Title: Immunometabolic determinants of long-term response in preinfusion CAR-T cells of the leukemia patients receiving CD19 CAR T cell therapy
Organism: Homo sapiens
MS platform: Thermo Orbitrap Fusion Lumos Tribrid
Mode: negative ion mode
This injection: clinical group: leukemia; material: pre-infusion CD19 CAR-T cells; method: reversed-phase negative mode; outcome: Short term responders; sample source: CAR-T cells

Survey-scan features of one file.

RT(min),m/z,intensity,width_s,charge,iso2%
5.94,202.052,8.3e4,5,-,-
5.95,201.683,7.8e4,18,-,-
5.96,228.994,1.8e5,26,-,-
5.96,248.961,5.0e4,34,-,-
5.97,229.108,9.0e4,4,-,-
6.01,221.082,5.1e4,3,-,-
6.03,223.029,1.2e5,3,-,-
6.04,202.055,1.5e5,7,-,-
6.04,165.031,6.2e4,10,-,-
6.06,202.474,8.4e4,23,-,-
6.07,171.103,5.3e4,11,-,-
6.08,241.011,1.5e5,48,-,-
6.08,158.979,8.5e4,96,-,-
6.08,174.999,6.2e4,43,-,-
6.08,299.016,6.1e4,52,-,-
6.08,139.113,5.7e4,3,-,-
6.08,214.145,2.2e5,3,1,-
6.08,243.124,8.3e4,3,-,-
6.08,201.686,7.8e4,8,-,-
6.09,202.099,1.3e5,12,-,-
6.09,202.047,8.3e4,19,-,-
6.10,245.140,6.5e4,3,-,-
6.12,182.010,6.9e4,10,-,-
6.13,146.966,2.5e5,97,-,-
6.13,202.055,1.3e5,10,-,-
6.13,255.027,8.0e4,56,-,-
6.13,202.052,6.8e4,8,-,-
6.16,141.031,8.7e4,12,-,-
6.17,125.036,1.1e5,10,-,-
6.17,145.087,1.0e5,5,-,-
6.19,122.036,1.1e5,4,-,-
6.20,111.020,1.4e5,110,-,-
6.20,134.036,9.0e4,10,-,-
6.20,152.047,5.5e4,11,-,-
6.22,106.041,2.1e5,10,-,-
6.22,137.036,1.1e5,13,-,-
6.22,155.046,5.0e4,10,-,-
6.23,128.036,1.2e5,137,-,-
6.23,136.052,8.4e4,10,-,-
6.23,148.052,7.9e4,10,-,-
6.23,116.035,7.5e4,293,-,-
6.23,116.026,5.4e4,12,-,-
6.24,122.036,9.8e4,6,-,-
6.25,123.020,6.1e4,10,-,-
6.26,126.905,3.3e5,9,-,-
6.28,112.999,2.4e5,119,-,-
6.28,137.025,9.6e4,12,-,-
6.29,109.041,1.6e5,11,-,-
6.29,223.028,8.3e4,3,-,-
6.29,129.020,7.9e4,118,-,-
6.32,202.090,3.1e5,13,-,-
6.32,206.988,1.1e5,13,-,-
6.32,201.685,9.2e4,5,-,-
6.32,269.006,7.3e4,63,-,-
6.32,223.095,6.8e4,3,-,-
6.32,808.312,5.7e4,17,-,-
6.33,180.990,2.5e5,25,1,-
6.33,202.099,1.4e5,5,-,-
6.33,202.043,5.3e4,6,-,-
6.34,202.055,1.1e5,5,-,-
6.35,188.998,1.0e5,52,-,-
6.35,185.082,7.5e4,7,-,-
6.36,259.001,2.9e5,50,-,-
6.36,244.986,1.6e5,25,-,-
6.36,514.285,1.0e5,3,1,-
6.36,215.869,6.2e4,5,-,-
6.36,225.898,5.8e4,5,-,-
6.36,196.986,5.5e4,36,-,-
6.42,168.031,6.3e4,8,-,-
6.43,106.041,1.7e5,5,-,-
6.44,122.036,5.7e4,6,-,-
6.44,159.103,5.7e4,4,-,-
6.46,202.057,2.6e5,11,-,-
6.46,201.683,1.3e5,4,-,-
6.48,299.027,6.4e4,3,-,-
6.48,259.155,5.0e4,4,-,-
6.49,193.010,6.6e4,33,-,-
6.49,202.114,5.4e4,13,-,-
6.50,228.161,2.5e5,4,1,-
6.50,173.003,6.0e4,60,-,-
6.50,257.140,5.3e4,5,-,-
6.51,192.990,3.5e5,25,1,-
6.51,273.017,2.5e5,36,-,-
6.51,211.000,2.1e5,24,1,-
6.51,160.842,1.2e5,20,-,-
6.51,297.153,1.2e5,29,1,-
6.51,257.006,1.1e5,67,-,-
6.51,242.990,1.0e5,29,-,-
6.51,146.988,6.4e4,26,-,-
6.51,187.019,6.1e4,28,-,-
6.51,219.846,5.7e4,21,-,-
6.51,187.862,5.3e4,20,-,-
6.51,217.866,5.0e4,20,-,-
6.51,192.930,5.6e4,23,-,-
6.54,185.003,8.4e4,36,-,-
6.57,112.999,2.2e5,23,-,-
6.57,202.473,8.2e4,7,-,-
6.58,174.956,3.7e5,34,-,-
6.58,202.109,6.4e4,11,-,-
6.59,223.020,8.3e4,23,-,-
